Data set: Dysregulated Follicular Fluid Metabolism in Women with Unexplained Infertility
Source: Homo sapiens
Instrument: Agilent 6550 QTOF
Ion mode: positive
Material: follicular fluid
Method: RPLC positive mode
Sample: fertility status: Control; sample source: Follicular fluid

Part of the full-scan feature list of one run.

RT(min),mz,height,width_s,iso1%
1.21,675.0343,3.3e3,12,-
1.21,302.1169,2.8e3,12,-
1.21,213.0706,2.4e3,16,-
1.21,575.0945,1.4e3,12,-
1.26,661.0571,1.4e4,12,-
1.26,797.2099,1.2e4,12,-
1.26,507.1817,1.2e4,12,-
1.26,385.1715,8.3e3,10,-
1.26,221.0920,8.3e3,16,-
1.26,603.1966,7.9e3,12,-
1.26,719.0152,6.0e3,12,-
1.26,385.2057,5.4e3,12,-
1.26,529.1623,5.3e3,12,-
1.26,145.1313,4.9e3,16,-
1.26,143.1518,4.2e3,16,-
1.26,129.0504,3.8e3,12,-
1.26,316.1327,3.7e3,16,-
1.26,413.1838,3.7e3,13,-
1.26,407.1513,3.5e3,12,-
1.26,282.1160,3.2e3,16,-
1.26,280.1340,2.8e3,20,-
1.26,195.0761,2.6e3,13,-
1.26,128.0691,2.6e3,30,-
1.26,265.0844,2.2e3,17,-
1.26,413.0251,2.2e3,12,-
1.26,237.0867,2.2e3,20,-
1.26,369.2092,1.3e3,12,-
1.26,310.1242,1.3e3,20,-
1.32,157.0804,1.4e4,20,-
1.32,159.1478,1.2e4,17,-
1.32,210.0469,1.1e4,16,-
1.32,176.0629,1.1e4,16,-
1.32,271.1108,8.8e3,13,-
1.32,227.1220,8.5e3,13,-
1.32,231.0808,8.0e3,25,-
1.32,321.1261,7.5e3,17,-
1.32,138.0508,6.8e3,17,-
1.32,258.1664,4.9e3,14,-
1.32,227.0766,4.8e3,20,-
1.32,129.0636,4.6e3,17,-
1.32,150.0559,4.4e3,20,-
1.32,185.1127,4.2e3,10,-
1.32,158.0883,4.1e3,27,-
1.32,276.1401,3.9e3,28,-
1.32,150.0745,3.9e3,23,-
1.32,294.1508,3.5e3,17,-
1.32,133.0297,3.3e3,17,-
1.32,211.0916,2.9e3,33,-
1.32,157.0460,2.8e3,22,-
1.32,249.0566,2.6e3,23,-
1.32,376.9992,2.6e3,16,-
1.32,378.9962,2.6e3,12,-
1.32,192.1199,2.4e3,37,-
1.32,329.1531,2.2e3,30,-
1.32,289.1723,2.2e3,20,-
1.32,161.1270,2.1e3,27,-
1.32,215.0500,1.7e3,27,-
1.32,165.0527,1.6e3,32,-
1.32,112.1106,1.5e3,33,-
1.32,309.1256,1.4e3,14,-
1.32,232.1150,1.4e3,31,-
1.32,307.1100,1.3e3,17,-
1.32,218.1085,1.2e3,20,-
1.32,215.0917,1.0e3,31,-
1.37,208.1512,1.3e4,25,14
1.37,173.0758,1.2e4,27,-
1.37,159.1096,1.2e4,20,-
1.37,335.0902,1.2e4,20,17
1.37,129.1005,1.0e4,30,-
1.37,182.0772,8.7e3,20,-
1.37,121.0375,7.5e3,25,-
1.37,335.0070,7.3e3,20,-
1.37,293.0213,4.8e3,17,-
1.37,197.0749,3.8e3,17,-
1.37,369.0708,3.6e3,17,-
1.37,183.0616,3.5e3,18,-
1.37,424.9960,3.5e3,14,-
1.37,138.0874,3.4e3,17,-
1.37,337.0042,3.3e3,17,-
1.37,124.0830,2.9e3,31,-
1.37,139.0488,2.7e3,33,-
1.37,319.0301,2.5e3,17,-
1.37,225.1072,2.5e3,22,-
1.37,183.0954,2.4e3,18,-
1.37,171.0603,2.4e3,36,-
1.37,149.0575,2.2e3,17,-
1.37,124.0383,2.0e3,22,-
1.37,126.1261,2.0e3,30,-
1.37,184.0927,1.9e3,18,-
1.37,260.1090,1.7e3,22,-
1.37,119.0472,1.5e3,50,-
1.37,215.0130,1.4e3,23,-
1.37,265.0221,1.4e3,27,-
1.37,210.0739,1.4e3,22,-
1.37,350.9800,1.2e3,14,-
1.37,198.0498,1.2e3,14,-
1.37,299.1492,1.1e3,32,-
1.43,123.0532,1.4e4,22,-
1.43,112.0744,1.3e4,27,-
1.43,164.9184,1.2e4,23,-
1.43,194.1145,1.1e4,27,-
1.43,143.0786,9.9e3,18,-
1.43,381.0316,7.2e3,14,-
1.43,153.0632,5.9e3,18,-
1.43,119.0264,5.5e3,326,-
1.43,136.0715,4.9e3,34,-
1.43,206.0425,4.3e3,18,-
1.43,166.0512,3.7e3,17,-
1.43,104.0687,3.6e3,18,-
1.43,129.0199,3.5e3,231,-
1.43,197.1121,3.4e3,20,-
1.43,102.0519,3.3e3,25,-
1.43,396.9989,3.0e3,15,-
1.43,177.0311,2.9e3,247,-
1.43,197.0294,2.5e3,24,-
1.43,103.0371,2.4e3,20,-
1.43,195.0332,2.0e3,15,-
1.43,132.0432,1.9e3,20,-
1.43,202.0437,1.9e3,27,-
1.43,102.1261,1.8e3,27,-
1.43,245.0977,1.8e3,31,-
1.43,233.0762,1.7e3,27,-
1.43,114.0146,1.5e3,88,-
1.43,173.0473,1.4e3,32,-
1.43,217.0125,1.2e3,192,-
1.43,180.8921,1.1e3,20,-
1.43,217.1652,1.1e3,29,-
1.43,235.0717,1.0e3,24,-
1.43,174.0530,1.0e3,104,-
1.43,383.0238,9.0e2,24,-
1.43,259.0804,9.0e2,24,-
1.43,255.1171,8.8e2,20,-
1.50,177.0671,9.5e3,215,-
1.50,203.1466,9.1e3,20,-
1.50,156.0993,8.9e3,23,-
1.50,253.0030,3.9e3,33,-
1.50,320.1925,3.3e3,15,-
1.50,143.1154,3.1e3,23,-
1.50,160.0537,2.8e3,50,-
1.50,142.9368,2.6e3,29,-
1.50,157.0146,2.5e3,277,-
1.50,114.9824,2.2e3,258,-
1.50,256.1117,2.2e3,20,-
1.50,139.9858,2.0e3,258,-
1.50,362.1663,1.9e3,15,-
1.50,122.0582,1.8e3,26,-
1.50,148.0933,1.6e3,15,-
1.50,206.9839,1.6e3,88,-
1.50,144.9801,1.6e3,57,-
1.50,333.1020,1.5e3,34,-
1.50,178.1201,1.4e3,17,-
1.50,343.0922,1.4e3,29,-
1.50,161.0365,1.3e3,107,-
1.50,118.9921,1.2e3,29,-
1.50,189.9685,1.2e3,117,-
1.50,147.0214,1.2e3,33,-
1.50,178.0827,1.0e3,18,-
1.50,161.0541,9.1e2,21,-
1.55,118.0634,1.4e4,23,13
1.55,229.0942,1.2e4,24,-
1.55,173.1260,1.1e4,20,-
1.55,144.0784,9.3e3,31,18
1.55,181.0699,8.7e3,33,-
1.55,170.0573,7.8e3,24,-
1.55,158.9712,7.5e3,417,-
1.55,117.0554,6.7e3,27,-
1.55,130.9770,6.5e3,426,-
1.55,142.0838,5.7e3,23,-
1.55,115.0530,4.7e3,21,-
1.55,110.0594,4.0e3,345,-
1.55,113.9622,4.0e3,397,-
1.55,244.1511,3.4e3,23,-
1.55,230.0957,3.3e3,24,-
1.55,194.9626,3.0e3,35,-
1.55,235.1155,2.9e3,24,-
1.55,155.1154,2.3e3,23,-
1.55,296.1314,2.2e3,23,-
1.55,155.0783,1.8e3,21,-
1.55,121.0232,1.7e3,204,-
1.55,125.0687,1.7e3,45,-
1.55,237.0298,1.6e3,35,-
1.55,126.0895,1.6e3,17,-
1.55,127.0565,1.5e3,67,-
1.55,199.9983,1.5e3,184,-
1.55,131.9275,1.3e3,123,-
1.55,159.9700,1.2e3,97,-
1.55,172.1292,1.0e3,17,-
1.55,105.0327,6.3e2,31,-
1.62,137.0681,6.6e3,17,-
1.62,115.0052,6.2e3,220,-
1.62,142.0625,2.8e3,27,-
1.62,255.0443,2.2e3,224,-
1.62,154.1307,2.0e3,13,-
1.62,141.9567,1.8e3,217,-
1.62,103.9538,1.1e3,61,-
1.62,239.0224,1.1e3,50,-
1.62,193.1228,7.9e2,28,-
1.62,192.1559,6.8e2,36,-
1.62,133.9264,6.2e2,128,-
1.71,169.0944,7.9e3,38,-
1.71,134.1153,2.6e3,46,-
1.78,221.1829,1.5e4,13,13
1.78,148.9426,3.4e3,397,-
1.78,256.0902,4.9e2,27,-
1.86,246.1778,1.9e3,19,-
1.86,112.9669,1.1e3,54,-
1.86,189.0184,9.8e2,25,-
1.86,173.0098,7.8e2,42,-
1.86,128.9817,6.3e2,50,-
1.86,112.9873,5.4e2,28,-
1.92,129.0549,5.0e2,14,-
1.92,200.9991,4.7e2,37,-
1.92,213.0152,4.0e2,27,-
1.97,280.0879,8.4e3,18,10
1.97,184.0709,4.9e3,25,-
1.97,148.5297,1.4e3,18,-
1.97,172.0107,1.4e3,24,-
1.97,221.0156,1.0e3,20,-
1.97,342.0581,9.7e2,20,-
1.97,243.9222,4.9e2,18,-
2.02,198.0025,9.9e2,172,-
2.02,338.0463,7.7e2,18,-
2.02,259.0537,7.6e2,68,-
2.02,133.9677,7.5e2,28,-
2.02,100.0513,5.6e2,33,-
2.08,244.1510,2.1e3,28,-
2.08,332.0295,8.4e2,20,-
2.08,145.9637,6.5e2,125,-
2.08,346.9943,6.4e2,13,-
2.08,256.0437,4.3e2,24,-
2.15,336.0838,2.0e3,21,-
2.15,188.1251,1.8e3,45,-
2.15,196.0608,1.0e3,50,-
2.15,141.9812,8.5e2,171,-
2.15,224.1253,7.2e2,72,-
2.15,335.0349,6.8e2,139,-
2.15,345.0202,6.5e2,25,-
2.15,166.1205,5.9e2,27,-
2.15,251.0497,5.6e2,87,-
2.15,328.1694,5.3e2,23,-
2.19,131.1157,6.6e3,54,-
2.19,142.1203,5.2e3,29,-
2.19,198.9985,5.0e3,200,-
2.19,252.1401,3.6e3,25,-
2.19,159.1480,1.2e3,36,-
2.19,127.0837,1.1e3,27,-
2.19,148.0779,7.8e2,54,-
2.19,317.0076,7.2e2,29,-
2.19,283.1129,6.1e2,28,-
2.19,349.1923,5.8e2,24,-
2.26,146.0787,9.2e3,45,-
2.26,107.5427,2.4e3,247,-
2.26,123.0525,2.2e3,66,-
2.26,157.0770,1.7e3,14,-
2.26,229.1398,1.5e3,68,-
2.26,119.0660,1.5e3,32,-
2.26,147.0411,1.3e3,54,-
2.26,239.0485,1.2e3,180,-
2.26,168.0631,1.1e3,50,-
2.26,120.0519,1.0e3,68,-
2.26,254.1568,9.2e2,19,-
2.26,266.1201,8.5e2,41,-
2.26,259.1646,5.4e2,25,-
2.26,231.0488,5.1e2,33,-
2.26,229.0622,5.0e2,18,-
2.26,149.0360,4.8e2,36,-
2.33,130.0483,8.7e3,50,-
2.33,132.0783,8.6e3,45,-
2.33,114.0642,8.2e3,40,-
2.33,197.0026,6.8e3,200,-
2.33,190.0817,3.2e3,58,-
2.33,108.0660,2.7e3,58,-
2.33,199.1399,1.7e3,54,-
2.33,190.0455,1.6e3,54,-
2.33,141.0613,1.5e3,27,-
2.33,128.9976,1.1e3,176,-
2.33,149.0226,1.0e3,66,-
2.33,192.0206,8.7e2,54,-
2.33,268.1025,8.5e2,48,-
2.33,191.0834,8.3e2,92,-
2.33,155.0694,7.8e2,22,-
2.33,174.0853,7.3e2,21,-
2.33,193.0456,6.9e2,93,-
2.33,101.0770,6.4e2,24,-
2.33,311.1439,6.3e2,41,-
2.33,323.0916,6.3e2,47,-
2.33,345.1274,4.8e2,23,-
2.38,229.0945,8.7e3,54,-
2.38,136.0376,7.7e3,36,-
2.38,189.1567,4.9e3,32,-
2.38,147.0755,4.0e3,58,-
2.38,174.1459,2.8e3,28,-
2.38,127.5552,2.6e3,153,-
2.38,152.0524,2.2e3,58,-
2.38,149.0676,2.1e3,50,-
2.38,137.0415,2.0e3,50,-
2.38,194.0783,1.8e3,34,-
2.38,148.0381,1.8e3,54,-
2.38,290.1561,1.5e3,36,-
2.38,213.1185,1.2e3,64,-
2.38,271.1114,1.2e3,32,-
2.38,183.0605,8.8e2,34,-
2.38,333.0206,8.8e2,130,-
2.38,171.1087,8.7e2,68,-
2.38,129.0644,8.0e2,50,-
2.38,273.0100,7.4e2,150,-
2.38,230.0782,7.1e2,19,-
2.38,155.9722,7.1e2,160,-
2.38,329.0255,6.8e2,107,-
2.38,189.1234,6.6e2,30,-
2.38,211.1361,6.5e2,24,-
2.38,289.1728,6.5e2,36,-
2.38,291.1184,6.4e2,24,-
2.38,237.1081,6.3e2,59,-
2.38,234.0763,4.9e2,54,-
2.46,153.0636,1.3e4,36,-
2.46,154.0479,6.6e3,36,-
2.46,218.1717,3.1e3,45,17
2.46,158.0797,2.2e3,54,-
2.46,121.0371,1.7e3,49,-
2.46,292.1627,1.5e3,41,-
2.46,126.0987,1.4e3,62,-
2.46,173.0481,1.2e3,87,-
2.46,226.1025,1.2e3,70,-
2.46,271.1627,1.1e3,61,-
2.46,214.9688,9.1e2,172,-
2.46,172.1658,8.9e2,111,-
2.46,176.0684,7.9e2,127,-
2.46,150.0881,7.8e2,64,-
2.46,287.2395,6.0e2,25,-
2.46,251.1233,6.0e2,65,-
2.46,294.1860,5.6e2,25,-
2.46,262.1255,5.4e2,45,-
2.46,300.1760,4.9e2,29,-
2.54,187.0903,7.0e3,45,-
2.54,136.0623,5.5e3,240,-
2.54,315.0102,3.9e3,176,-
2.54,257.0410,3.2e3,163,-
2.54,315.2276,2.6e3,178,34
2.54,124.0380,2.1e3,64,-
2.54,240.0773,1.6e3,46,-
2.54,246.1289,1.4e3,62,-
2.54,154.0849,1.3e3,28,-
2.54,216.1206,1.1e3,54,-
2.54,125.0215,8.7e2,124,-
2.54,142.0467,8.3e2,54,-
2.54,133.0622,8.2e2,57,-
2.54,255.1140,7.5e2,45,-
2.54,276.1762,7.5e2,39,-
2.54,146.0252,6.5e2,86,-
2.54,259.0500,6.2e2,54,-
2.54,192.1562,5.9e2,63,-
2.61,145.0473,4.8e3,44,-
2.61,245.1254,4.5e3,62,-
2.61,108.0436,2.8e3,50,-
2.61,198.1273,2.4e3,81,-
2.61,215.1330,2.2e3,39,-
2.61,134.0674,1.5e3,172,-
2.61,209.1210,1.4e3,53,-
2.61,181.1200,1.1e3,55,-
2.61,209.0753,1.0e3,164,-
2.61,192.0278,1.0e3,100,-
2.61,155.0781,9.8e2,27,-
2.61,172.0698,9.3e2,30,-
2.61,126.0542,8.6e2,159,-
2.61,100.1106,7.9e2,54,-
2.61,120.0493,7.4e2,36,-
2.61,100.0368,7.2e2,133,-
2.61,304.1715,7.0e2,40,-
2.61,152.1121,7.0e2,50,-
2.61,243.1155,6.7e2,44,-
2.61,212.0883,6.0e2,44,-
2.61,293.1678,5.8e2,30,-
2.61,352.2274,4.8e2,35,-
2.61,256.9682,4.5e2,66,-
2.68,152.0676,4.3e3,250,-
2.68,274.9796,1.2e3,156,-
2.68,269.1375,8.6e2,39,-
2.68,133.9831,7.6e2,105,-
2.68,157.1303,7.6e2,75,-
2.68,157.9710,6.8e2,89,-
2.68,166.0327,6.4e2,71,-
2.68,197.0831,6.3e2,17,-
2.68,477.0962,5.4e2,40,-
2.68,168.1038,5.3e2,30,-
2.76,201.0697,4.5e3,81,-
2.76,174.1097,3.8e3,62,-
2.76,143.1157,3.7e3,47,-
2.76,200.1251,2.4e3,58,-
2.76,233.0763,1.7e3,152,-
2.76,175.0156,1.7e3,221,-
2.76,134.0585,1.6e3,104,-
2.76,145.0755,1.1e3,22,-
2.76,110.0957,9.9e2,95,-
2.76,192.0127,8.5e2,71,-
2.76,179.0284,8.5e2,86,-
2.76,219.1036,8.4e2,90,-
2.76,211.1321,6.5e2,31,-
2.76,244.1533,4.9e2,31,-
2.76,316.9352,4.6e2,69,-
